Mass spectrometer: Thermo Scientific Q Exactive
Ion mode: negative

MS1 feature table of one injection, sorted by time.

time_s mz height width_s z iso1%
169 519.202 2.0e5 7 - -
169 549.079 1.6e5 3 - -
169 260.034 1.5e5 3 - -
169 349.166 1.3e5 3 - -
169 614.544 1.2e5 3 - -
169 387.238 1.1e5 9 - -
170 472.886 2.2e5 4 - -
170 283.155 2.1e5 8 - -
170 570.169 1.9e5 3 - -
170 165.055 1.9e5 5 - -
170 228.204 1.2e5 6 - -
170 282.153 1.1e5 8 - -
170 403.269 3.6e5 5 1 37
170 225.007 2.1e5 5 - -
170 215.014 2.0e5 11 - -
170 155.071 1.8e5 10 - -
170 133.066 1.7e5 5 - -
170 198.113 1.6e5 6 - -
170 476.191 1.4e5 3 - -
170 131.071 1.2e5 6 - -
170 455.316 1.2e5 3 - -
170 301.129 1.2e5 7 - -
170 97.029 1.1e5 7 - -
170 108.021 1.0e5 12 - -
170 467.155 7.3e5 10 - -
170 529.266 7.1e5 5 - -
170 478.226 4.4e5 4 - -
170 489.250 3.9e5 5 - -
170 227.129 2.5e5 8 - -
170 577.374 2.1e5 5 - -
170 215.165 1.9e5 4 - -
170 455.220 1.4e5 4 - -
170 253.217 1.4e5 10 - -
170 299.259 1.4e5 7 - -
170 118.030 1.4e5 6 - -
170 127.040 1.3e5 33 - -
170 373.296 1.2e5 5 - -
170 223.097 1.1e5 11 - -
170 139.076 1.1e5 11 - -
171 116.050 2.1e5 4 - -
171 239.129 2.1e5 6 - -
171 335.151 2.0e5 5 - -
171 172.957 1.6e5 11 - -
171 446.189 3.8e5 4 - -
171 327.181 1.7e5 10 - -
171 202.051 1.5e5 5 - -
171 241.108 1.5e5 8 - -
171 473.540 1.3e5 3 - -
171 365.163 1.3e5 4 - -
171 490.263 4.9e5 6 - -
171 174.059 3.4e5 5 - -
171 533.217 3.2e5 5 1 39
171 465.104 2.3e5 4 - -
171 159.064 2.2e5 11 - -
171 467.102 2.1e5 4 - -
171 149.060 1.9e5 8 - -
171 297.170 1.5e5 11 - -
171 453.221 1.4e5 4 - -
171 479.229 1.3e5 6 - -
171 505.187 1.2e5 4 - -
171 462.260 1.1e5 4 - -
171 448.216 3.2e5 5 1 37
171 162.056 3.2e5 5 - -
171 151.040 2.5e5 10 - -
171 264.631 2.0e5 4 - -
171 351.146 1.5e5 7 - -
172 492.278 2.5e5 5 - -
172 264.625 2.1e5 4 - -
172 264.073 1.7e5 5 - -
172 136.040 1.7e5 8 - -
172 209.118 1.1e5 9 - -
172 225.113 1.1e5 9 - -
172 926.470 1.1e5 3 - -
172 193.123 1.1e5 11 - -
172 301.144 1.0e5 4 - -
172 313.238 6.4e5 5 - -
172 436.141 5.9e5 5 - -
172 446.202 5.3e5 6 1 31
172 460.216 4.5e5 6 1 27
172 462.232 3.5e5 9 1 31
172 100.004 2.7e5 8 - -
172 491.266 1.8e5 6 - -
172 448.174 1.5e5 5 - -
172 385.178 1.4e5 5 - -
172 343.131 1.3e5 5 - -
172 271.155 1.1e5 6 - -
173 461.751 1.9e5 5 - -
173 185.118 1.8e5 7 - -
173 255.009 1.6e5 5 - -
173 113.061 1.2e5 12 - -
173 464.247 2.8e5 8 1 35
173 331.191 1.9e5 6 - -
173 681.376 1.7e5 5 1 37
173 437.144 1.6e5 5 - -
173 314.242 1.2e5 7 - -
173 923.504 1.1e5 4 - -
173 149.009 4.9e5 4 - -
174 166.040 4.3e5 4 - -
174 184.025 1.7e5 9 - -
174 351.218 2.5e5 12 - -
174 185.082 1.6e5 9 - -
174 345.192 1.4e5 8 - -
174 271.625 4.9e5 5 2 32
174 491.358 4.6e5 4 1 22
174 513.908 3.9e5 5 1 29
174 461.249 3.8e5 5 - -
174 270.617 3.4e5 5 2 46
174 574.268 2.8e5 4 1 27
174 333.207 2.6e5 5 1 25
174 226.060 2.4e5 4 - -
174 88.012 1.6e5 7 - -
174 704.295 1.6e5 5 - -
174 462.196 1.4e5 6 - -
174 281.139 1.2e5 9 - -
174 169.050 1.1e5 6 - -
175 142.917 3.4e5 8 - -
175 438.231 2.9e5 7 - -
175 405.286 2.2e5 5 1 31
175 287.150 2.0e5 5 - -
175 347.207 1.5e5 9 - -
175 211.097 1.5e5 7 - -
175 317.175 1.4e5 5 - -
175 183.102 1.4e5 8 - -
175 365.196 1.1e5 10 - -
175 147.066 7.0e5 5 1 8
175 171.102 5.1e5 8 1 12
175 135.045 3.4e5 22 - -
175 514.649 3.1e5 4 1 28
175 140.919 3.0e5 11 - -
175 140.035 2.3e5 10 - -
175 127.076 1.5e5 9 - -
175 95.980 1.1e5 11 - -
175 241.039 3.8e5 4 - -
175 209.045 3.7e5 4 - -
175 357.061 1.7e5 5 - -
175 361.223 1.6e5 8 - -
175 199.097 1.3e5 14 - -
175 325.165 1.1e5 10 - -
176 479.373 2.4e5 4 1 42
176 96.045 1.2e5 9 - -
176 311.223 1.6e5 5 - -
176 213.113 1.1e5 9 - -
176 260.104 2.8e5 6 - -
176 478.188 1.1e5 4 - -
177 206.082 3.4e5 5 - -
177 436.216 2.9e5 6 1 23
177 467.337 1.4e5 5 1 37
177 365.015 1.4e5 3 - -
177 391.197 1.3e5 9 - -
177 277.015 1.2e5 4 - -
177 101.061 3.9e5 115 - -
177 166.062 2.0e5 6 - -
177 194.057 1.9e5 4 - -
177 434.200 1.1e5 7 - -
178 412.216 5.5e5 5 1 25
178 439.283 4.0e5 4 - -
178 146.024 2.8e5 6 - -
178 461.181 1.8e5 5 - -
178 414.232 1.1e5 5 - -
178 408.185 4.7e5 4 1 21
178 339.145 2.1e5 5 - -
178 135.894 2.1e5 3 - -
178 504.242 1.5e5 6 1 43
178 132.900 1.0e5 3 - -
178 136.891 5.8e5 3 - -
178 441.279 1.2e5 4 - -
178 228.044 1.5e5 6 - -
179 449.173 2.2e5 22 1 47
179 333.192 1.6e5 9 - -
179 150.056 1.3e5 8 - -
179 353.013 4.4e5 5 1 23
179 99.045 1.5e5 14 - -
179 389.256 1.4e5 3 - -
179 300.025 1.1e5 5 - -
179 299.026 6.1e5 6 - -
179 384.185 2.4e5 5 - -
179 160.043 2.2e5 7 - -
179 345.087 2.0e5 27 - -
179 309.101 1.3e5 8 - -
179 410.152 1.0e5 2 - -
180 200.050 1.8e5 9 - -
180 305.175 1.2e5 8 - -
180 400.180 1.7e5 5 - -
180 157.087 1.6e5 33 - -
180 353.137 1.3e5 5 - -
180 511.703 1.3e5 5 - -
180 319.027 1.2e5 5 - -
180 317.160 8.3e5 5 1 18
180 451.213 2.9e5 4 1 28
180 367.213 2.9e5 5 - -
180 85.029 2.3e5 6 - -
180 426.196 2.0e5 5 - -
180 552.330 1.9e5 5 - -
180 680.413 1.9e5 5 - -
180 428.211 1.8e5 4 - -
180 695.369 1.6e5 5 - -
180 751.432 1.4e5 5 - -
180 301.121 1.4e5 3 - -
180 231.123 1.4e5 6 - -
180 708.444 1.2e5 3 - -
180 514.653 1.1e5 2 - -
180 353.233 1.1e5 13 - -
180 349.202 1.1e5 6 - -
180 342.134 1.1e5 2 - -
180 311.180 1.0e5 4 - -
181 661.275 8.3e5 5 1 26
181 628.361 6.8e5 4 1 39
181 643.288 6.7e5 5 1 36
181 620.335 6.4e5 5 1 32
181 319.176 6.3e5 5 - -
181 427.169 6.0e5 4 1 25
181 174.056 5.2e5 5 - -
181 331.142 4.3e5 4 2 36
181 568.361 4.2e5 4 - -
181 231.077 3.4e5 7 - -
181 697.356 3.0e5 4 - -
181 525.664 2.9e5 5 2 49
181 496.267 2.5e5 5 - -
181 271.191 2.3e5 4 - -
181 369.228 2.1e5 4 - -
181 485.091 2.0e5 4 - -
181 453.131 1.9e5 4 - -
181 377.218 1.9e5 5 - -
181 340.174 1.9e5 4 - -
181 283.191 1.8e5 4 - -
181 636.332 1.7e5 5 - -
181 656.370 1.7e5 6 - -
181 537.664 1.6e5 5 2 56
181 438.261 1.6e5 6 - -
181 458.348 1.6e5 5 - -
181 522.252 1.4e5 5 - -
181 598.305 1.4e5 4 - -
181 301.165 1.3e5 4 - -
181 506.325 1.3e5 4 - -
181 241.030 1.3e5 5 - -
181 466.293 1.3e5 3 - -
181 552.307 1.3e5 5 - -
181 243.124 1.2e5 7 - -
181 560.276 1.2e5 4 - -
181 343.212 1.2e5 5 - -
181 375.202 1.2e5 4 - -
181 557.355 1.2e5 4 - -
181 454.227 1.2e5 4 - -
181 585.358 1.2e5 4 - -
181 361.181 1.1e5 2 - -
181 554.760 1.1e5 3 - -
181 618.341 1.1e5 4 - -
181 713.351 1.1e5 3 - -
181 329.233 1.0e5 2 - -
181 604.321 6.7e5 5 1 41
181 433.235 5.3e5 6 - -
181 498.263 4.2e5 7 1 33
181 331.176 3.7e5 5 - -
181 167.061 3.1e5 4 - -
181 901.498 2.1e5 5 1 87
181 299.186 1.9e5 4 - -
181 479.297 1.8e5 5 - -
181 171.056 1.7e5 8 - -
181 354.134 1.5e5 4 - -
181 606.377 1.4e5 3 - -
181 279.160 1.4e5 6 - -
181 360.239 1.4e5 5 - -
181 245.139 1.3e5 5 - -
181 152.035 1.3e5 69 - -
181 513.665 1.3e5 5 - -
181 482.258 1.2e5 3 - -
181 277.144 1.1e5 6 - -
181 341.197 1.1e5 5 - -
181 171.066 1.0e5 9 - -
181 628.327 1.0e5 2 - -
181 257.176 7.4e5 4 1 16
181 172.098 7.1e5 5 - -
181 524.298 5.2e5 6 1 38
181 158.082 3.6e5 5 - -
181 190.051 3.2e5 5 - -
181 645.304 2.9e5 5 1 35
181 181.077 2.9e5 4 - -
181 576.286 2.8e5 6 - -
181 534.305 2.1e5 5 - -
181 606.285 2.0e5 5 - -
181 434.162 1.9e5 5 - -
181 440.162 1.8e5 5 - -
181 399.679 1.6e5 5 - -
181 315.181 1.5e5 5 - -
181 474.147 1.4e5 4 - -
181 501.665 1.4e5 6 - -
181 419.667 1.4e5 3 - -
181 355.152 1.4e5 5 - -
181 610.316 1.4e5 4 - -
181 273.170 1.3e5 5 - -
181 291.145 1.3e5 6 - -
181 245.093 1.2e5 5 - -
181 341.137 1.2e5 5 - -
181 363.202 1.1e5 4 - -
182 544.267 8.3e5 5 1 27
182 556.352 8.0e5 4 - -
182 621.299 6.4e5 5 1 33
182 571.288 4.4e5 5 - -
182 584.383 4.3e5 5 - -
182 462.286 4.2e5 6 1 32
182 597.304 4.1e5 5 - -
182 584.355 2.8e5 5 - -
182 303.145 2.8e5 9 - -
182 540.330 2.7e5 4 1 31
182 524.657 2.4e5 5 2 47
182 436.244 2.3e5 5 - -
182 652.383 2.1e5 5 - -
182 225.007 1.8e5 5 - -
182 588.331 1.8e5 4 - -
182 949.492 1.7e5 5 1 73
182 243.160 1.7e5 4 - -
182 723.401 1.6e5 5 - -
182 569.365 1.6e5 4 - -
182 698.359 1.6e5 4 - -
182 361.186 1.4e5 6 - -
182 929.528 1.4e5 4 - -
182 570.340 1.3e5 2 - -
182 617.272 1.3e5 4 - -
182 454.111 1.2e5 5 - -
182 320.179 1.2e5 5 - -
182 277.129 1.1e5 8 - -
182 553.923 1.1e5 3 - -
182 313.165 1.0e5 4 - -
182 295.155 1.0e5 7 - -
182 478.294 6.6e5 5 - -
182 528.309 6.1e5 5 1 30
182 178.051 5.4e5 5 - -
182 457.235 4.6e5 5 - -
182 634.317 3.7e5 6 1 45
182 87.045 3.2e5 65 - -
182 508.340 2.9e5 6 1 30
182 435.252 2.8e5 5 - -
182 608.300 2.3e5 6 1 40
182 508.248 2.2e5 4 1 44
182 663.290 1.9e5 6 - -
182 468.217 1.8e5 5 - -
182 229.144 1.6e5 4 - -
182 581.320 1.3e5 6 - -
182 545.319 1.3e5 4 - -
182 143.071 1.3e5 32 - -
182 681.354 1.2e5 5 - -
182 385.223 1.2e5 5 - -
182 383.208 1.2e5 4 - -
182 546.314 1.1e5 5 - -
182 497.271 1.0e5 5 - -
182 504.309 2.7e5 5 - -
182 335.171 2.5e5 8 - -
182 315.145 2.2e5 5 - -
182 489.238 1.6e5 4 - -
182 146.028 1.5e5 5 - -
182 506.232 1.3e5 5 - -
182 224.165 1.2e5 10 - -
182 338.012 1.2e5 13 - -
182 502.293 1.2e5 3 - -
182 559.318 1.1e5 6 - -
183 285.126 3.3e5 6 - -
183 405.901 2.3e5 4 - -
183 434.239 1.4e5 5 - -
183 242.103 1.1e5 10 - -
183 117.055 1.1e5 25 - -
183 464.301 8.4e5 10 1 32
183 481.235 1.8e5 6 - -
183 684.402 1.1e5 6 - -
183 577.289 1.1e5 5 - -
183 470.280 1.0e5 3 - -
183 544.317 3.2e5 6 - -
183 307.112 3.1e5 6 - -
183 241.073 2.8e5 9 - -
183 406.426 2.6e5 5 - -
183 409.235 2.4e5 6 - -
183 554.257 1.9e5 7 - -
183 460.245 1.8e5 6 - -
184 405.911 2.1e5 2 - -
184 528.285 1.7e5 3 - -
184 108.996 1.1e5 9 - -
184 159.066 1.0e5 9 - -
184 173.004 4.1e5 33 - -
184 99.009 3.1e5 8 - -
184 406.430 2.3e5 3 1 30
184 73.029 7.8e5 54 - -
184 258.055 4.8e5 21 - -
184 294.032 2.0e5 20 - -
184 273.066 1.8e5 7 - -
184 398.104 1.5e5 10 - -
185 96.970 5.1e5 34 - -
185 175.001 1.7e5 47 - -
185 131.035 1.7e5 22 - -
185 137.024 1.2e5 20 - -
185 309.043 1.2e5 6 - -
185 261.055 2.3e5 23 - -
185 405.897 1.2e5 2 - -
187 216.981 8.1e5 13 - -
187 166.018 1.3e5 19 - -
188 515.102 3.8e5 8 - -
188 98.967 2.1e5 35 - -
189 406.423 1.6e5 3 - -
189 250.981 2.7e5 12 - -
189 518.101 2.5e5 12 1 22
189 252.978 1.1e5 13 - -
192 210.931 2.2e5 29 - -
